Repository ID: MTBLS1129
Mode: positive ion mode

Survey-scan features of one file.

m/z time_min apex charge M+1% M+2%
217.104 2.11 5.0e4 - - -
220.117 2.11 3.4e4 - - -
230.141 2.12 8.1e4 1 12 -
384.116 2.14 1.1e5 1 12 -
247.131 2.15 1.9e5 1 9 -
201.123 2.15 3.2e4 1 11 -
229.118 2.15 2.3e4 - - -
120.081 2.16 4.0e4 1 9 -
223.109 2.16 3.3e4 1 9 -
243.133 2.18 2.4e4 - - -
232.157 2.22 1.6e6 1 9 1
232.431 2.22 3.0e4 - - -
417.244 2.22 1.6e5 1 15 2
365.213 2.23 5.9e4 2 35 -
391.229 2.26 2.2e4 3 61 -
229.155 2.27 2.7e4 - - -
298.097 2.30 7.9e4 1 11 4
261.130 2.30 5.1e4 1 9 -
485.359 2.33 4.9e4 1 26 4
243.184 2.33 2.8e4 2 29 -
188.071 2.34 1.5e6 1 10 1
146.060 2.34 2.2e5 1 8 -
118.066 2.34 1.2e5 1 6 -
144.081 2.34 1.2e5 1 8 -
205.097 2.34 6.3e4 1 10 -
170.060 2.34 4.5e4 1 11 -
159.092 2.34 3.3e4 - - -
188.318 2.34 3.0e4 - - -
117.058 2.34 2.6e4 - - -
132.081 2.34 2.6e4 1 11 -
115.055 2.34 2.5e4 - - -
734.301 2.37 3.3e4 1 28 9
386.629 2.37 3.1e4 2 32 -
281.113 2.39 9.6e4 1 11 -
437.261 2.40 5.1e4 2 40 -
261.143 2.42 3.5e4 1 12 -
390.187 2.42 2.5e4 1 15 -
143.998 2.43 5.3e4 - - -
305.158 2.44 4.8e4 1 10 -
214.920 2.52 1.1e6 1 4 -
84.960 2.52 9.1e5 - - -
186.924 2.52 2.0e5 - - -
344.880 2.52 1.9e5 - - -
510.585 2.53 4.4e4 3 69 -
349.184 2.56 4.7e4 1 11 -
327.201 2.56 2.3e4 1 14 -
660.773 2.60 7.2e4 - - -
660.916 2.60 6.6e4 - - -
770.733 2.60 5.8e4 - - -
792.075 2.60 5.5e4 1 5 -
660.633 2.60 5.2e4 - - -
770.568 2.60 4.8e4 3 111 -
771.067 2.60 3.8e4 - - -
709.647 2.60 3.1e4 1 34 14
578.302 2.60 2.9e4 - - -
578.431 2.60 2.8e4 - - -
679.494 2.60 2.7e4 - - -
594.435 2.60 2.6e4 - - -
594.315 2.60 2.6e4 - - -
661.201 2.60 2.5e4 - - -
709.937 2.61 1.2e5 - - -
710.078 2.61 1.1e5 - - -
828.090 2.61 8.9e4 1 4 4
709.792 2.61 8.4e4 1 7 7
710.220 2.61 8.3e4 - - -
679.067 2.61 7.0e4 - - -
679.215 2.61 6.1e4 - - -
828.421 2.61 5.8e4 - - -
827.924 2.61 5.8e4 3 134 -
678.927 2.61 5.1e4 - - -
710.366 2.61 5.0e4 - - -
679.354 2.61 4.9e4 - - -
661.059 2.61 4.0e4 - - -
791.911 2.61 3.9e4 3 134 -
792.408 2.61 3.5e4 - - -
621.445 2.61 3.4e4 - - -
621.321 2.61 3.3e4 - - -
670.922 2.61 3.1e4 - - -
671.063 2.61 3.0e4 - - -
670.779 2.61 2.7e4 - - -
782.575 2.61 2.6e4 - - -
710.509 2.61 2.6e4 - - -
621.573 2.61 2.5e4 - - -
621.196 2.61 2.4e4 2 66 -
578.182 2.61 2.3e4 2 58 -
827.755 2.61 2.3e4 - - -
993.702 2.61 2.2e4 - - -
316.212 2.62 1.9e5 1 14 2
677.638 2.64 3.4e4 - - -
677.497 2.64 3.4e4 - - -
320.124 2.64 3.0e4 - - -
790.242 2.64 2.7e4 - - -
677.353 2.64 2.6e4 1 9 -
592.939 2.64 2.5e4 - - -
677.784 2.64 2.4e4 - - -
393.209 2.66 2.7e4 - - -
593.905 2.66 2.5e4 - - -
594.106 2.66 2.3e4 - - -
777.884 2.70 7.2e4 2 53 -
778.137 2.70 6.4e4 - - -
777.634 2.70 4.1e4 1 38 -
948.706 2.70 2.6e4 - - -
758.973 2.71 8.0e4 - - -
758.772 2.71 6.7e4 1 10 -
759.174 2.71 5.6e4 - - -
948.463 2.71 3.8e4 1 10 -
759.374 2.71 3.5e4 - - -
948.210 2.71 3.2e4 2 85 -
758.571 2.71 2.7e4 1 63 -
919.952 2.73 2.4e4 - - -
735.962 2.73 4.2e4 1 11 -
432.281 2.75 2.7e4 1 16 -
599.390 2.76 4.3e4 1 30 4
439.167 2.82 2.2e4 1 17 28
565.604 2.87 2.9e4 3 93 -
441.182 2.93 3.7e4 - - -
441.185 2.98 5.6e5 1 15 30
463.165 2.98 1.4e5 1 15 32
377.184 2.98 1.1e5 1 15 26
441.396 2.98 2.3e4 - - -
214.920 3.02 1.0e6 1 4 -
84.960 3.02 8.6e5 - - -
298.045 3.02 5.6e4 - - -
258.215 3.07 6.3e4 2 28 -
515.419 3.07 3.2e4 1 30 -
556.992 3.09 2.9e4 3 89 -
726.341 3.11 5.8e4 2 79 -
470.761 3.12 4.8e4 2 54 -
260.185 3.16 2.9e4 1 13 -
239.088 3.16 2.6e4 1 9 -
182.191 3.17 1.9e5 1 10 -
430.243 3.21 4.7e4 1 19 -
423.171 3.23 7.4e4 1 17 32
622.348 3.26 2.7e4 2 59 -
299.109 3.30 2.4e4 1 13 -
769.154 3.33 6.4e4 - - -
769.336 3.33 5.0e4 - - -
769.518 3.33 2.6e4 - - -
769.245 3.33 6.2e4 - - -
705.228 3.33 6.1e4 - - -
846.064 3.33 4.6e4 - - -
846.170 3.33 3.6e4 - - -
705.392 3.33 3.4e4 - - -
939.852 3.34 2.3e4 - - -
650.980 3.34 2.3e4 - - -
769.428 3.34 3.7e4 - - -
425.190 3.40 3.7e6 1 34 61
447.171 3.40 5.6e5 1 12 28
425.396 3.40 3.1e5 1 21 27
871.348 3.40 2.5e5 1 31 78
425.561 3.40 1.2e5 1 46 29
425.667 3.40 8.5e4 - - -
411.192 3.40 5.4e4 1 19 6
426.672 3.40 5.0e4 - - -
509.139 3.40 2.2e4 1 20 33
411.172 3.45 2.7e5 1 14 29
433.155 3.45 4.9e4 1 16 33
214.920 3.52 1.0e6 1 4 -
84.960 3.52 8.4e5 - - -
425.187 3.52 7.2e4 1 22 -
298.045 3.52 5.2e4 - - -
218.212 3.55 7.2e4 1 11 -
171.148 3.55 2.9e4 1 10 -
695.881 3.60 6.9e4 2 71 -
476.908 3.60 3.7e4 3 71 -
706.871 3.60 2.6e4 2 81 -
714.857 3.60 2.6e4 2 77 -
233.080 3.62 1.2e5 - - -
97.992 3.72 4.3e4 - - -
914.291 3.77 2.7e4 - - -
761.915 3.78 3.3e4 - - -
914.093 3.78 3.1e4 1 7 -
761.748 3.78 2.5e4 3 117 -
214.920 4.01 9.4e5 1 4 -
84.960 4.01 7.8e5 - - -
298.045 4.01 4.3e4 - - -
241.981 4.01 2.4e4 - - -
246.244 4.27 1.7e5 - - -
435.167 4.28 1.4e5 1 16 49
187.127 4.28 7.1e4 1 9 5
479.141 4.28 2.9e4 1 16 104
261.110 4.32 5.5e4 1 12 -
261.110 4.40 1.4e5 1 12 -
214.920 4.51 8.9e5 1 4 -
84.960 4.51 7.9e5 - - -
232.930 4.51 7.8e4 - - -
298.045 4.51 3.5e4 - - -
125.987 4.53 1.9e5 - - -
158.154 4.66 1.1e5 1 8 -
225.195 4.71 2.9e4 1 14 -
142.976 4.74 3.5e4 - - -
130.967 4.74 2.7e4 - - -
274.276 4.89 4.3e5 1 14 -
274.273 4.90 4.5e5 1 13 -
299.183 4.90 3.4e4 1 12 -
230.246 4.92 4.1e4 1 14 -
290.270 4.95 9.5e4 1 15 -
214.920 5.01 8.8e5 - - -
84.960 5.01 8.1e5 - - -
279.097 5.01 5.1e4 1 13 -
